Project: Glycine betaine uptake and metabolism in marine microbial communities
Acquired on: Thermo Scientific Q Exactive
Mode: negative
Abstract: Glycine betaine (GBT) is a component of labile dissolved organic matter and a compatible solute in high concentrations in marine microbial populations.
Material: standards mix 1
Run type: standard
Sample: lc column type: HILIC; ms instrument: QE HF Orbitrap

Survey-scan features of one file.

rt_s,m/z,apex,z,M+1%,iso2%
1025,89.013,1.4e5,-,-,-
1025,256.911,1.1e5,-,-,-
1025,88.003,1.8e5,-,-,-
1025,213.073,1.6e5,-,-,-
1025,129.091,1.5e5,-,-,-
1025,72.992,1.2e5,-,-,-
1027,61.002,6.2e5,-,-,-
1027,110.024,1.1e5,-,-,-
1028,60.967,5.3e5,-,-,-
1028,112.998,1.7e5,-,-,-
1028,163.062,8.7e5,-,-,-
1028,82.029,8.6e5,-,-,-
1028,82.040,6.1e5,-,-,-
1028,107.024,5.6e5,-,-,-
1028,65.997,5.2e5,-,-,-
1028,95.024,5.1e5,-,-,-
1028,150.066,5.1e5,-,-,-
1028,123.055,5.0e5,-,-,-
1028,99.019,4.6e5,-,-,-
1028,124.051,4.5e5,-,-,-
1028,138.066,3.8e5,-,-,-
1028,137.035,2.6e5,-,-,-
1028,96.056,1.8e5,-,-,-
1028,72.008,1.8e5,-,-,-
1028,133.040,1.4e5,-,-,-
1028,100.039,1.4e5,-,-,-
1030,61.008,2.0e5,-,-,-
1030,128.034,1.1e5,-,-,-
1031,161.046,2.3e5,-,-,-
1031,96.008,1.5e5,-,-,-
1031,112.039,9.9e4,-,-,-
1032,96.969,1.8e5,-,-,-
1033,146.071,1.7e5,-,-,-
1033,134.981,9.8e4,-,-,-
1035,190.974,1.3e5,-,-,-
1035,222.915,8.6e4,-,-,-
1036,60.870,6.4e5,-,-,-
1036,97.040,3.4e5,-,-,-
1036,61.027,3.0e5,-,-,-
1036,152.046,2.1e5,-,-,-
1036,216.089,1.8e5,-,-,-
1036,84.008,1.7e5,-,-,-
1036,85.028,1.3e5,-,-,-
1037,304.921,9.6e4,-,-,-
1038,122.035,7.6e5,-,-,-
1038,134.035,6.6e5,-,-,-
1038,110.035,4.8e5,-,-,-
1038,111.055,4.3e5,-,-,-
1038,162.066,3.7e5,-,-,-
1038,121.040,3.7e5,-,-,-
1038,123.019,1.6e5,-,-,-
1039,171.138,1.3e5,-,-,-
1039,227.872,1.3e5,-,-,-
1040,101.034,1.0e5,-,-,-
1042,134.981,1.1e5,-,-,-
1043,133.984,1.1e5,-,-,-
1044,60.870,7.1e5,-,-,-
1045,118.040,6.4e5,-,-,-
1045,130.040,6.2e5,-,-,-
1045,133.051,5.3e5,-,-,-
1045,90.009,5.0e5,-,-,-
1045,186.078,4.6e5,-,-,-
1045,172.062,3.2e5,-,-,-
1045,173.046,3.1e5,-,-,-
1045,93.008,2.4e5,-,-,-
1045,227.869,2.2e5,-,-,-
1045,187.062,2.1e5,-,-,-
1045,201.078,1.7e5,-,-,-
1045,210.078,1.3e5,-,-,-
1045,164.046,1.3e5,-,-,-
1045,188.954,1.2e5,-,-,-
1045,141.000,9.1e4,-,-,-
1047,61.001,8.1e5,-,-,-
1048,190.974,1.2e5,-,-,-
1049,265.910,1.2e5,-,-,-
1049,162.959,9.8e4,-,-,-
1050,214.933,7.6e4,-,-,-
1052,105.935,1.1e5,-,-,-
1052,171.138,1.0e5,-,-,-
1052,85.028,9.4e4,-,-,-
1054,123.901,1.2e5,-,-,-
1055,96.056,1.4e5,-,-,-
1056,66.009,5.2e5,-,-,-
1056,164.046,2.3e5,-,-,-
1056,227.872,2.0e5,-,-,-
1056,139.050,1.7e5,-,-,-
1056,108.056,1.2e5,-,-,-
1057,120.056,6.3e5,-,-,-
1057,136.051,6.0e5,-,-,-
1057,122.035,5.9e5,-,-,-
1057,134.035,5.6e5,-,-,-
1057,157.051,4.8e5,-,-,-
1057,171.067,4.7e5,-,-,-
1057,107.024,3.9e5,-,-,-
1057,124.051,3.6e5,-,-,-
1057,280.906,1.4e5,-,-,-
1057,150.030,1.2e5,-,-,-
1057,213.089,9.8e4,-,-,-
1058,110.035,4.1e5,-,-,-
1058,116.024,1.8e5,-,-,-
1058,140.046,1.8e5,-,-,-
1058,76.969,1.3e5,-,-,-
1058,94.992,1.3e5,-,-,-
1058,256.947,1.2e5,-,-,-
1060,76.987,2.0e5,-,-,-
1060,96.008,1.4e5,-,-,-
1060,123.019,1.3e5,-,-,-
1060,338.895,8.0e4,-,-,-
1060,129.029,7.6e4,-,-,-
1061,105.935,1.8e5,-,-,-
1061,213.073,1.4e5,-,-,-
1062,60.984,9.3e5,-,-,-
1062,72.992,1.4e5,-,-,-
1065,61.036,2.3e5,-,-,-
1065,112.998,1.9e5,-,-,-
1065,206.952,1.2e5,-,-,-
1066,122.035,8.7e5,-,-,-
1066,66.009,8.7e5,-,-,-
1066,68.013,7.7e5,-,-,-
1066,148.051,7.2e5,-,-,-
1066,134.035,6.7e5,-,-,-
1066,107.024,4.9e5,-,-,-
1066,95.024,4.6e5,-,-,-
1066,175.062,4.2e5,-,-,-
1066,149.046,3.6e5,-,-,-
1066,111.019,2.8e5,-,-,-
1066,65.997,2.7e5,-,-,-
1066,172.062,2.1e5,-,-,-
1066,94.029,2.0e5,-,-,-
1066,173.046,1.9e5,-,-,-
1066,190.073,1.7e5,-,-,-
1066,164.046,1.6e5,-,-,-
1066,123.019,1.3e5,-,-,-
1066,188.954,1.2e5,-,-,-
1066,114.935,1.2e5,-,-,-
1067,227.871,2.3e5,-,-,-
1067,201.078,1.1e5,-,-,-
1068,210.078,1.7e5,-,-,-
1068,146.071,1.2e5,-,-,-
1068,222.914,1.1e5,-,-,-
1068,158.046,8.8e4,-,-,-
1069,93.008,3.0e5,-,-,-
1069,116.024,1.7e5,-,-,-
1069,100.039,1.4e5,-,-,-
1069,166.061,1.2e5,-,-,-
1069,108.056,8.6e4,-,-,-
1069,191.057,7.7e4,-,-,-
1070,96.056,9.1e4,-,-,-
1071,123.901,1.2e5,-,-,-
1071,133.984,8.9e4,-,-,-
1071,198.956,6.7e4,-,-,-
1071,248.922,6.1e4,-,-,-
1072,190.974,1.3e5,-,-,-
1072,134.981,1.3e5,-,-,-
1072,214.933,1.1e5,-,-,-
1072,85.028,8.8e4,-,-,-
1073,138.019,1.0e5,-,-,-
1074,256.911,1.1e5,-,-,-
1075,115.075,4.0e5,-,-,-
1075,61.009,1.6e5,-,-,-
1077,61.027,2.7e5,-,-,-
1077,61.010,1.6e5,-,-,-
1077,171.138,1.2e5,-,-,-
1079,61.036,2.8e5,-,-,-
1080,61.017,7.3e5,-,-,-
1080,84.008,2.0e5,-,-,-
1082,61.003,6.2e5,-,-,-
1082,138.066,3.4e5,-,-,-
1082,96.008,1.8e5,-,-,-
1082,188.954,1.6e5,-,-,-
1082,162.030,7.2e4,-,-,-
1083,111.019,2.6e5,-,-,-
1083,103.039,8.9e4,-,-,-
1085,163.062,9.6e5,-,-,-
1085,118.040,9.0e5,-,-,-
1085,134.035,8.6e5,-,-,-
1085,105.045,8.5e5,-,-,-
1085,159.067,8.3e5,-,-,-
1085,90.009,8.2e5,-,-,-
1085,157.051,7.5e5,-,-,-
1085,175.062,7.3e5,-,-,-
1085,133.051,7.3e5,-,-,-
1085,171.067,6.6e5,-,-,-
1085,93.008,6.5e5,-,-,-
1085,150.066,6.3e5,-,-,-
1085,147.067,5.8e5,-,-,-
1085,186.078,5.8e5,-,-,-
1085,189.078,5.2e5,-,-,-
1085,162.066,5.1e5,-,-,-
1085,110.035,5.1e5,-,-,-
1085,187.062,5.1e5,-,-,-
1085,198.078,4.7e5,-,-,-
1085,173.046,4.5e5,-,-,-
1085,108.019,4.2e5,-,-,-
1085,137.035,3.9e5,-,-,-
1085,119.024,3.8e5,-,-,-
1085,116.024,3.7e5,-,-,-
1085,149.046,3.6e5,-,-,-
1085,144.056,3.5e5,-,-,-
1085,161.046,3.4e5,-,-,-
1085,146.071,3.4e5,-,-,-
1085,172.062,3.3e5,-,-,-
1085,146.035,3.3e5,-,-,-
1085,173.083,3.3e5,-,-,-
1085,89.013,3.2e5,-,-,-
1085,190.073,2.8e5,-,-,-
1085,120.019,2.7e5,-,-,-
1085,216.089,2.6e5,-,-,-
1085,201.078,2.6e5,-,-,-
1085,166.061,2.6e5,-,-,-
1085,152.046,2.6e5,-,-,-
1085,210.078,2.4e5,-,-,-
1085,185.083,2.4e5,-,-,-
1085,135.055,2.4e5,-,-,-
1085,150.030,2.4e5,-,-,-
1085,158.046,2.2e5,-,-,-
1085,193.073,2.2e5,-,-,-
1085,138.030,2.2e5,-,-,-
1085,228.089,2.2e5,-,-,-
1085,69.008,2.2e5,-,-,-
1085,76.003,1.9e5,-,-,-
1085,72.008,1.9e5,-,-,-
1085,156.056,1.9e5,-,-,-
1085,134.071,1.8e5,-,-,-
1085,191.057,1.8e5,-,-,-
1085,160.062,1.7e5,-,-,-
1085,174.067,1.7e5,-,-,-
1085,179.057,1.5e5,-,-,-
1085,164.082,1.5e5,-,-,-
1085,243.100,1.4e5,-,-,-
1085,135.067,1.3e5,-,-,-
1086,177.077,3.4e5,-,-,-
1086,134.981,1.2e5,-,-,-
1087,92.024,9.2e5,-,-,-
1087,66.009,6.3e5,-,-,-
1087,82.029,6.1e5,-,-,-
1087,82.040,5.0e5,-,-,-
1087,86.024,4.0e5,-,-,-
1087,111.055,3.3e5,-,-,-
1087,135.944,1.0e5,-,-,-
1088,68.013,9.3e5,-,-,-
1088,81.045,4.6e5,-,-,-
1088,97.040,3.8e5,-,-,-
1088,184.062,2.0e5,-,-,-
1088,139.050,1.6e5,-,-,-
1088,98.035,1.5e5,-,-,-
1088,84.019,1.5e5,-,-,-
1089,61.003,8.4e5,-,-,-
1090,280.906,1.3e5,-,-,-
1091,339.904,1.6e5,-,-,-
1091,214.080,1.3e5,-,-,-
1092,60.983,9.6e5,-,-,-
1092,60.957,2.9e5,-,-,-
1092,157.012,1.2e5,-,-,-
1093,60.869,6.4e5,-,-,-
1093,133.040,3.2e5,-,-,-
1093,147.030,1.1e5,-,-,-
1093,103.039,8.5e4,-,-,-
1094,61.998,2.3e5,-,-,-
1094,265.910,1.2e5,-,-,-
1094,213.073,1.0e5,-,-,-
1095,105.935,1.1e5,-,-,-
1096,94.029,1.7e5,-,-,-
1097,61.016,9.2e5,-,-,-
1097,115.039,1.7e5,-,-,-
1100,90.009,7.1e5,-,-,-
1100,107.043,5.2e5,-,-,-
1100,160.051,3.4e5,-,-,-
1100,202.073,3.0e5,-,-,-
1100,205.073,1.8e5,-,-,-
1100,174.067,1.7e5,-,-,-
1100,96.056,1.7e5,-,-,-
1100,110.043,1.6e5,-,-,-
1100,120.019,1.6e5,-,-,-
1100,225.089,1.6e5,-,-,-
1100,133.059,1.6e5,-,-,-
1100,228.089,1.5e5,-,-,-
1100,204.089,1.0e5,-,-,-
1101,162.066,4.4e5,-,-,-
1101,121.040,3.9e5,-,-,-
1102,136.051,8.8e5,-,-,-
1102,95.024,5.9e5,-,-,-
1102,108.019,4.8e5,-,-,-
1102,124.051,4.7e5,-,-,-
1102,123.055,4.5e5,-,-,-
1102,99.019,3.7e5,-,-,-
1102,61.027,3.3e5,-,-,-
1102,76.003,3.0e5,-,-,-
1102,173.046,2.5e5,-,-,-
1102,164.046,2.4e5,-,-,-
1102,60.978,2.0e5,-,-,-
1102,160.062,1.9e5,-,-,-
1102,140.046,1.9e5,-,-,-
1102,138.030,1.9e5,-,-,-
1102,67.029,1.6e5,-,-,-
1102,127.050,1.6e5,-,-,-
1102,115.014,1.5e5,-,-,-
1102,151.050,1.2e5,-,-,-
1102,161.083,8.8e4,-,-,-
1103,145.097,3.4e5,-,-,-
1103,76.969,1.2e5,-,-,-
1103,213.089,1.2e5,-,-,-
1104,100.039,1.9e5,-,-,-
1104,178.061,1.6e5,-,-,-
1104,193.073,1.3e5,-,-,-
1104,166.054,1.2e5,-,-,-
1105,138.019,1.2e5,-,-,-
1106,96.969,1.6e5,-,-,-
1106,60.974,1.3e5,-,-,-
1107,105.935,1.1e5,-,-,-
1108,100.984,3.4e5,-,-,-
1109,135.944,1.4e5,-,-,-
1109,203.929,8.5e4,-,-,-
1110,165.019,1.2e5,-,-,-
1112,112.984,2.0e5,-,-,-
1112,72.008,1.4e5,-,-,-
1113,122.035,7.0e5,-,-,-
1113,159.067,3.7e5,-,-,-
1113,146.071,1.8e5,-,-,-
1113,190.974,1.5e5,-,-,-
1113,127.050,1.2e5,-,-,-
1113,196.062,1.0e5,-,-,-
1114,160.051,1.6e5,-,-,-
1114,213.073,1.2e5,-,-,-
1114,146.035,1.1e5,-,-,-
1114,134.981,1.2e5,-,-,-
1115,163.062,9.3e5,-,-,-
1115,66.009,7.5e5,-,-,-
1115,108.019,4.4e5,-,-,-
1115,149.046,4.0e5,-,-,-
1115,140.046,1.9e5,-,-,-
1115,113.035,1.9e5,-,-,-
1115,135.055,1.6e5,-,-,-
1120,133.984,8.3e4,-,-,-
1121,166.054,9.9e4,-,-,-
1122,60.870,7.3e5,-,-,-
1122,88.003,1.2e5,-,-,-
1122,183.067,1.0e5,-,-,-
1123,101.034,9.7e4,-,-,-
1123,80.916,9.5e4,-,-,-
1124,89.013,1.4e5,-,-,-
1124,206.952,1.2e5,-,-,-
1125,60.980,6.6e5,-,-,-
1125,61.005,5.1e5,-,-,-
1125,227.866,2.3e5,-,-,-
1125,60.957,2.1e5,-,-,-
1125,265.910,9.9e4,-,-,-
1126,60.870,5.7e5,-,-,-
1126,187.062,3.0e5,-,-,-
1126,119.024,2.0e5,-,-,-
1126,61.004,2.0e5,-,-,-
1126,96.056,1.9e5,-,-,-
1126,123.019,1.6e5,-,-,-
1126,178.062,1.5e5,-,-,-
1126,133.059,1.4e5,-,-,-
1126,110.024,1.0e5,-,-,-
1127,134.035,6.7e5,-,-,-
1127,133.051,4.1e5,-,-,-
1127,202.073,2.6e5,-,-,-
1127,173.046,2.2e5,-,-,-
1127,190.073,1.9e5,-,-,-
1127,146.035,1.8e5,-,-,-
1127,114.935,1.4e5,-,-,-
1127,161.082,1.3e5,-,-,-
1127,272.924,1.3e5,-,-,-
1127,188.057,1.2e5,-,-,-
1127,100.003,1.1e5,-,-,-
1127,169.051,9.1e4,-,-,-
1128,132.983,3.7e5,-,-,-
1129,131.035,7.6e5,-,-,-
1129,171.067,5.5e5,-,-,-
1129,118.040,4.8e5,-,-,-
1129,90.009,4.1e5,-,-,-
1129,119.060,1.3e5,-,-,-
1129,80.011,1.2e5,-,-,-
1129,204.089,1.1e5,-,-,-
1130,92.024,9.2e5,-,-,-
1130,148.051,8.2e5,-,-,-
1130,136.051,8.2e5,-,-,-
1130,122.035,7.8e5,-,-,-
1130,163.062,7.7e5,-,-,-
1130,66.009,7.2e5,-,-,-
1130,130.040,5.7e5,-,-,-
1130,157.051,5.1e5,-,-,-
1130,175.062,4.9e5,-,-,-
1130,189.078,4.1e5,-,-,-
1130,93.008,3.9e5,-,-,-
1130,110.035,3.8e5,-,-,-
1130,107.043,3.7e5,-,-,-
1130,198.078,3.6e5,-,-,-
1130,149.046,3.6e5,-,-,-
1130,65.997,3.3e5,-,-,-
1130,61.027,3.0e5,-,-,-
1130,172.062,2.7e5,-,-,-
1130,164.046,2.2e5,-,-,-
1130,69.008,2.2e5,-,-,-
1130,84.019,2.1e5,-,-,-
1130,111.019,2.0e5,-,-,-
1130,96.008,1.8e5,-,-,-
1130,108.039,1.7e5,-,-,-
